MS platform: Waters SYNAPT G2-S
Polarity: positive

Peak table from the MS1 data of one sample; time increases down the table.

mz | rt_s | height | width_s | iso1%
483.178 | 781 | 1.2e3 | 20 | -
245.099 | 781 | 1.1e3 | 185 | -
303.105 | 781 | 4.8e2 | 36 | -
313.162 | 781 | 3.7e2 | 68 | -
347.131 | 781 | 3.5e2 | 32 | -
787.590 | 781 | 3.4e2 | 33 | -
467.204 | 785 | 1.8e3 | 25 | 21
257.136 | 785 | 1.6e3 | 245 | -
301.163 | 785 | 1.0e3 | 52 | -
229.068 | 785 | 5.8e2 | 44 | -
343.172 | 785 | 4.2e2 | 92 | -
317.120 | 789 | 2.1e3 | 250 | -
259.915 | 789 | 1.2e3 | 20 | -
138.103 | 789 | 9.7e2 | 15 | -
399.177 | 789 | 7.7e2 | 16 | -
370.867 | 789 | 7.1e2 | 28 | -
255.121 | 789 | 6.7e2 | 48 | -
112.896 | 789 | 6.6e2 | 116 | -
167.080 | 789 | 3.8e2 | 20 | -
831.675 | 789 | 3.7e2 | 40 | -
415.152 | 789 | 3.6e2 | 28 | -
359.204 | 789 | 3.5e2 | 17 | -
343.877 | 789 | 3.2e2 | 25 | -
232.896 | 794 | 2.3e3 | 37 | -
750.781 | 794 | 1.6e3 | 15 | -
352.897 | 794 | 1.5e3 | 20 | -
216.923 | 794 | 1.5e3 | 32 | -
682.795 | 794 | 1.4e3 | 15 | -
792.763 | 794 | 1.4e3 | 12 | -
234.894 | 794 | 1.2e3 | 15 | -
248.870 | 794 | 1.2e3 | 56 | -
429.240 | 794 | 1.1e3 | 25 | -
452.832 | 794 | 1.0e3 | 15 | -
546.821 | 794 | 1.0e3 | 15 | -
384.845 | 794 | 9.4e2 | 20 | -
139.915 | 794 | 8.9e2 | 52 | -
327.902 | 794 | 6.4e2 | 17 | -
193.132 | 794 | 5.7e2 | 56 | -
275.889 | 794 | 5.3e2 | 37 | -
245.138 | 794 | 5.0e2 | 32 | -
379.916 | 794 | 4.9e2 | 20 | -
817.661 | 794 | 4.7e2 | 36 | -
810.740 | 794 | 4.1e2 | 35 | -
453.846 | 794 | 3.9e2 | 28 | -
422.880 | 794 | 3.1e2 | 40 | -
632.787 | 794 | 3.1e2 | 40 | -
134.097 | 794 | 3.0e2 | 89 | -
105.954 | 797 | 2.4e3 | 68 | -
666.821 | 797 | 2.3e3 | 12 | -
213.111 | 797 | 2.3e3 | 233 | -
598.834 | 797 | 2.2e3 | 12 | -
310.912 | 797 | 2.1e3 | 15 | -
530.847 | 797 | 1.9e3 | 15 | -
818.768 | 797 | 1.9e3 | 12 | 41
368.871 | 797 | 1.9e3 | 20 | -
436.857 | 797 | 1.8e3 | 15 | -
776.792 | 797 | 1.8e3 | 12 | -
158.097 | 797 | 1.6e3 | 81 | -
708.807 | 797 | 1.4e3 | 15 | -
326.886 | 797 | 1.4e3 | 12 | -
274.873 | 797 | 1.3e3 | 17 | -
478.835 | 797 | 1.3e3 | 15 | -
146.981 | 797 | 1.2e3 | 43 | -
166.098 | 797 | 1.2e3 | 25 | -
244.924 | 797 | 1.0e3 | 20 | -
190.912 | 797 | 1.0e3 | 15 | -
692.831 | 797 | 1.0e3 | 15 | -
410.848 | 797 | 9.7e2 | 28 | -
107.967 | 797 | 9.3e2 | 43 | -
656.793 | 797 | 9.2e2 | 20 | -
834.741 | 797 | 7.9e2 | 15 | -
504.846 | 797 | 7.8e2 | 20 | -
642.819 | 797 | 7.7e2 | 15 | -
803.812 | 797 | 7.2e2 | 12 | -
766.758 | 797 | 7.1e2 | 20 | -
178.123 | 797 | 6.6e2 | 20 | -
290.075 | 797 | 6.3e2 | 25 | -
268.850 | 797 | 5.5e2 | 28 | -
740.752 | 797 | 5.4e2 | 28 | -
134.071 | 797 | 5.3e2 | 37 | -
126.078 | 797 | 5.0e2 | 28 | -
531.864 | 797 | 4.9e2 | 32 | -
320.864 | 797 | 4.6e2 | 20 | -
698.776 | 797 | 4.5e2 | 28 | -
411.860 | 797 | 4.5e2 | 20 | -
103.076 | 797 | 4.3e2 | 32 | -
828.720 | 797 | 4.0e2 | 17 | -
152.082 | 797 | 3.2e2 | 127 | -
125.071 | 801 | 1.4e3 | 15 | -
144.081 | 801 | 1.3e3 | 76 | -
335.127 | 801 | 6.9e2 | 37 | -
143.959 | 806 | 1.7e3 | 13 | -
133.064 | 806 | 1.6e3 | 20 | -
197.916 | 809 | 2.2e3 | 12 | -
241.884 | 809 | 1.9e3 | 12 | -
213.890 | 809 | 1.4e3 | 16 | -
225.911 | 809 | 1.1e3 | 20 | -
121.958 | 809 | 7.5e2 | 23 | -
125.965 | 809 | 7.1e2 | 20 | -
113.977 | 809 | 2.9e2 | 20 | -
202.894 | 809 | 2.9e2 | 31 | -
202.428 | 809 | 2.4e2 | 23 | -
123.954 | 814 | 5.4e2 | 20 | -
258.862 | 814 | 4.1e2 | 23 | -
185.883 | 814 | 3.6e2 | 44 | -
220.934 | 814 | 2.8e2 | 23 | -
110.976 | 814 | 2.3e2 | 59 | -
104.009 | 814 | 1.8e2 | 24 | -
230.890 | 817 | 1.3e3 | 36 | -
115.979 | 817 | 4.8e2 | 28 | -
151.948 | 817 | 4.6e2 | 16 | -
154.990 | 817 | 3.2e2 | 24 | -
162.938 | 817 | 1.9e2 | 28 | -
192.922 | 822 | 1.4e3 | 31 | -
111.969 | 822 | 1.4e3 | 44 | -
127.976 | 822 | 7.1e2 | 36 | -
246.863 | 822 | 5.0e2 | 28 | -
145.930 | 822 | 4.8e2 | 47 | -
347.817 | 822 | 3.0e2 | 56 | -
201.925 | 822 | 2.9e2 | 39 | -
312.839 | 822 | 2.2e2 | 15 | -
279.864 | 825 | 1.4e3 | 47 | -
219.897 | 825 | 8.0e2 | 47 | -
149.956 | 825 | 7.9e2 | 24 | -
138.960 | 825 | 7.1e2 | 36 | -
127.980 | 825 | 4.9e2 | 36 | -
136.462 | 825 | 4.6e2 | 32 | -
137.946 | 825 | 3.8e2 | 32 | -
186.956 | 825 | 3.6e2 | 36 | -
228.893 | 825 | 3.5e2 | 39 | -
293.857 | 825 | 2.1e2 | 24 | -
115.940 | 825 | 2.0e2 | 67 | -
172.977 | 829 | 1.8e3 | 44 | -
135.992 | 829 | 1.1e3 | 51 | -
258.886 | 829 | 9.3e2 | 36 | -
357.841 | 829 | 8.3e2 | 87 | -
392.814 | 829 | 8.3e2 | 36 | -
151.944 | 829 | 4.9e2 | 12 | -
172.409 | 829 | 3.8e2 | 44 | -
226.895 | 829 | 3.4e2 | 36 | -
291.864 | 829 | 3.2e2 | 52 | -
128.971 | 829 | 3.0e2 | 55 | -
211.936 | 829 | 2.9e2 | 28 | -
134.942 | 829 | 2.6e2 | 47 | -
173.870 | 829 | 2.6e2 | 47 | -
201.864 | 829 | 2.2e2 | 36 | -
183.957 | 829 | 2.0e2 | 31 | -
305.865 | 829 | 2.0e2 | 23 | -
262.857 | 833 | 1.7e3 | 55 | 14
217.860 | 833 | 6.5e2 | 39 | -
196.410 | 833 | 5.9e2 | 28 | -
177.902 | 833 | 5.9e2 | 39 | -
160.964 | 833 | 4.6e2 | 72 | -
177.968 | 833 | 4.4e2 | 24 | -
260.862 | 833 | 4.3e2 | 31 | -
183.919 | 833 | 4.1e2 | 20 | -
171.420 | 833 | 3.8e2 | 32 | -
291.861 | 833 | 3.5e2 | 28 | -
124.976 | 833 | 3.5e2 | 20 | -
146.952 | 833 | 3.4e2 | 31 | -
297.837 | 833 | 3.4e2 | 47 | -
214.385 | 833 | 3.1e2 | 24 | -
248.358 | 833 | 3.0e2 | 36 | -
169.955 | 833 | 2.9e2 | 39 | -
196.885 | 833 | 2.5e2 | 24 | -
217.892 | 833 | 2.4e2 | 20 | -
289.908 | 833 | 1.8e2 | 23 | -
275.888 | 837 | 1.4e3 | 43 | -
234.862 | 837 | 1.3e3 | 47 | -
411.756 | 837 | 1.2e3 | 31 | 36
247.892 | 837 | 1.1e3 | 75 | -
172.862 | 837 | 7.0e2 | 36 | -
348.886 | 837 | 6.6e2 | 36 | -
168.917 | 837 | 5.1e2 | 28 | -
408.854 | 837 | 3.6e2 | 59 | -
220.929 | 837 | 3.0e2 | 28 | -
326.866 | 837 | 3.0e2 | 55 | -
180.425 | 837 | 2.9e2 | 16 | -
231.960 | 837 | 2.8e2 | 28 | -
215.866 | 837 | 1.7e2 | 44 | -
218.868 | 842 | 8.4e2 | 55 | -
303.883 | 842 | 7.1e2 | 51 | -
251.900 | 842 | 7.0e2 | 35 | -
396.792 | 842 | 5.5e2 | 68 | -
226.392 | 842 | 4.0e2 | 43 | -
157.962 | 842 | 3.7e2 | 51 | -
425.789 | 842 | 3.5e2 | 24 | -
339.833 | 842 | 3.4e2 | 28 | -
227.949 | 842 | 3.2e2 | 47 | -
290.863 | 842 | 2.9e2 | 28 | -
277.886 | 842 | 2.4e2 | 36 | -
209.873 | 842 | 2.2e2 | 36 | -
171.944 | 842 | 2.2e2 | 39 | -
205.882 | 842 | 2.1e2 | 31 | -
210.936 | 845 | 8.8e2 | 36 | -
240.393 | 845 | 6.4e2 | 39 | -
178.909 | 845 | 3.6e2 | 44 | -
187.404 | 845 | 3.5e2 | 31 | -
408.820 | 845 | 3.1e2 | 31 | -
223.957 | 845 | 3.1e2 | 31 | -
